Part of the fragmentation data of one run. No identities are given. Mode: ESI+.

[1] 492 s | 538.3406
MZ;Intensity %
200.9520;2
309.2803;4
310.2790;1
538.3400;100

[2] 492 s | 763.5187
MZ;Intensity %
763.5185;100

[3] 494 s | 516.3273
MZ;Intensity %
309.2797;3
310.2818;1
516.3263;100

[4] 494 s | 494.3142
MZ;Intensity %
158.9623;1
309.2787;4
310.2845;1
494.3133;100

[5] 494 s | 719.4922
MZ;Intensity %
200.9518;1
719.4916;100

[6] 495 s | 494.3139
MZ;Intensity %
158.9660;2
226.9518;1
309.2837;2
494.3134;100

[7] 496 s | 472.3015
MZ;Intensity %
64.9791;4
140.0688;3
200.9523;3
309.2791;3
472.3014;100

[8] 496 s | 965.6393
MZ;Intensity %
158.9631;8
200.9544;4
216.9336;3
226.9537;14
362.9257;5
488.8771;5
514.8887;3
556.8801;5
833.5507;4
965.6407;100

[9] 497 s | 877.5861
MZ;Intensity %
877.5856;100

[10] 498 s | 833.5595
MZ;Intensity %
833.5596;100

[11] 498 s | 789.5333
MZ;Intensity %
789.5331;100

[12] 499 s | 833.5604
MZ;Intensity %
226.9506;1
833.5609;100

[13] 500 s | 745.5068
MZ;Intensity %
745.5072;100

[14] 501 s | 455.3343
MZ;Intensity %
80.9481;5
401.2991;11
402.3061;5
455.3340;100

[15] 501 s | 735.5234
MZ;Intensity %
158.9633;1
200.9520;2
226.9572;1
309.2789;3
336.9180;1
379.3174;1
401.2994;1
402.3001;1
665.4264;1
732.4904;2
733.5032;1
735.5223;100

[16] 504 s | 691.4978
MZ;Intensity %
158.9636;2
200.9519;2
216.9228;7
226.9515;11
294.9358;2
352.8959;4
688.4608;3
688.9153;2
689.4276;2
689.4886;3
691.4962;100

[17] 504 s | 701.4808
MZ;Intensity %
128.9529;5
158.9619;13
200.9531;8
226.9512;40
362.9263;5
644.0115;8
699.4423;15
699.9404;8
701.4818;100

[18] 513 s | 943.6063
MZ;Intensity %
158.9644;17
200.9516;21
226.9531;28
307.2665;7
336.9239;16
352.9162;7
404.9134;9
878.0691;7
941.5909;9
943.6018;100

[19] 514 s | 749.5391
MZ;Intensity %
158.9668;4
200.9509;3
216.9207;9
218.9223;4
226.9520;10
294.9417;3
336.9288;3
410.8509;5
437.1992;3
747.4706;3
747.5156;4
749.5402;100

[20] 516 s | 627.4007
MZ;Intensity %
90.9774;4
158.9664;4
200.9523;6
216.9290;4
226.9512;14
542.0084;5
623.8900;3
624.0336;54
624.3941;6
625.0312;8
627.4007;100

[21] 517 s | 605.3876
MZ;Intensity %
200.9526;39
216.9274;8
226.9520;5
336.9267;5
601.8810;3
603.3890;4
605.3863;100

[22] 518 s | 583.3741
MZ;Intensity %
90.9766;3
190.9282;2
200.9536;3
311.2918;2
583.3738;100

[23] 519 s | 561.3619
MZ;Intensity %
158.9650;2
200.9500;1
311.2932;3
559.1335;2
559.5103;3
561.3607;100

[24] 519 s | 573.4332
MZ;Intensity %
200.9543;3
311.2918;2
539.3431;12
539.8493;6
540.3483;4
573.4349;100

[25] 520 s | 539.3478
MZ;Intensity %
64.9790;1
128.9531;1
200.9533;8
216.9179;1
311.2987;3
537.2563;1
539.3469;100

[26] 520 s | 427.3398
MZ;Intensity %
90.9729;6
128.9554;5
158.9639;14
296.2988;6
427.3389;100

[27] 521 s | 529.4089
MZ;Intensity %
64.9766;4
200.9525;11
311.2889;4
495.3172;4
529.4094;100

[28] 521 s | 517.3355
MZ;Intensity %
128.9518;2
158.9650;2
311.2996;3
517.3347;100

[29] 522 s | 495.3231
MZ;Intensity %
90.9773;5
158.9629;6
184.8899;5
226.9494;4
310.8344;2
311.2944;2
495.3219;100

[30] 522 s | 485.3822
MZ;Intensity %
184.8879;11
216.9241;8
226.9529;8
228.2297;9
256.2634;6
311.2931;23
485.3824;100

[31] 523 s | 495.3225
MZ;Intensity %
90.9773;13
158.9640;21
184.8892;15
226.9527;12
242.8459;7
493.2269;9
495.3225;100

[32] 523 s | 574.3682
MZ;Intensity %
184.8915;2
200.9538;3
337.3081;2
574.3698;100

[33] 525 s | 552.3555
MZ;Intensity %
158.9623;2
216.9253;2
550.6274;16
552.3569;100

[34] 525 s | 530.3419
MZ;Intensity %
158.9621;1
190.9259;2
200.9525;7
337.3152;2
530.3424;100

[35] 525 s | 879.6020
MZ;Intensity %
200.9526;1
216.9197;1
226.9498;2
311.2924;1
336.9276;1
876.5582;1
877.5706;1
878.0695;1
879.6016;100

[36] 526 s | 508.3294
MZ;Intensity %
184.8895;2
224.8816;2
337.3060;3
508.3297;100

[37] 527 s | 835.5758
MZ;Intensity %
90.9769;1
200.9501;1
226.9497;2
362.9243;1
430.9141;1
833.5587;3
835.5759;100

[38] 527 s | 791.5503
MZ;Intensity %
158.9635;1
200.9527;1
226.9495;1
789.5314;2
791.5490;100

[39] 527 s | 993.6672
MZ;Intensity %
158.9626;4
200.9521;2
226.9524;8
378.9132;5
446.9009;2
582.8757;2
993.6666;100

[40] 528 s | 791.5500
MZ;Intensity %
90.9767;1
200.9503;2
216.9203;1
226.9524;3
789.5337;16
791.5491;100

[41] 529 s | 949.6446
MZ;Intensity %
158.9638;2
200.9497;3
216.9272;2
226.9515;7
336.9240;3
404.9160;3
472.9022;2
488.8871;1
882.2155;1
949.6434;100

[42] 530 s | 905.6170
MZ;Intensity %
158.9649;4
226.9543;21
228.9572;2
362.9341;5
430.9124;4
881.5473;3
881.8826;3
903.5940;3
905.6171;100

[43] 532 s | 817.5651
MZ;Intensity %
216.9244;1
226.9501;2
815.5585;1
817.5658;100

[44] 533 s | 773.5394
MZ;Intensity %
158.9666;1
200.9521;1
226.9508;4
310.9344;1
329.2428;2
368.8849;1
634.1424;1
635.1476;1
749.4645;1
754.1500;1
769.8305;1
771.5119;1
773.5384;100

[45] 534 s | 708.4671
MZ;Intensity %
200.9501;3
307.2642;3
329.2346;3
337.3095;4
439.2165;5
706.4523;3
708.4691;100

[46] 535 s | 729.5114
MZ;Intensity %
128.9522;1
158.9652;4
226.9539;2
252.8758;3
307.2652;2
320.8661;2
326.9001;2
388.8453;2
727.4834;2
729.5121;100

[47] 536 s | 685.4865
MZ;Intensity %
90.9767;1
158.9646;1
200.9478;1
216.9231;3
218.9177;1
226.9482;5
242.9390;1
354.0855;1
683.4339;1
685.4848;100

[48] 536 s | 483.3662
MZ;Intensity %
184.8865;11
481.2592;13
483.3669;100

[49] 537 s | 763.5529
MZ;Intensity %
158.9643;5
200.9508;5
216.9241;6
218.9212;1
226.9512;14
352.8984;3
354.9005;1
362.9286;1
488.8878;1
730.4849;2
730.9755;2
731.4839;2
739.4703;1
739.7968;3
740.1343;1
763.5560;100

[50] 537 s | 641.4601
MZ;Intensity %
158.9638;5
200.9490;6
226.9512;5
283.2599;18
311.2943;11
312.2980;3
368.8939;4
638.6082;4
639.6038;4
641.4600;100

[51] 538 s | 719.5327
MZ;Intensity %
158.9609;1
174.9529;1
200.9517;2
226.9511;1
242.9435;1
252.8720;1
310.9312;1
378.9177;1
446.8095;1
686.4575;1
686.9713;1
719.5281;100

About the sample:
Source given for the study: Marine Sediment
MS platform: impact
Study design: Marine reef sediment samples were extracted with methanol and profiled by untargeted LC-MS/MS for a molecular networking survey. No experimental treatment groups are defined; samples are environmental sediments with solvent blanks and standard mixes.
Sample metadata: extract: 50% methanol; material: marine reef sediment; method: C18 RP-UHPLC, positive mode, Bruker maXis Impact
Study: SEED Sediment Samples Dec 2018
MassIVE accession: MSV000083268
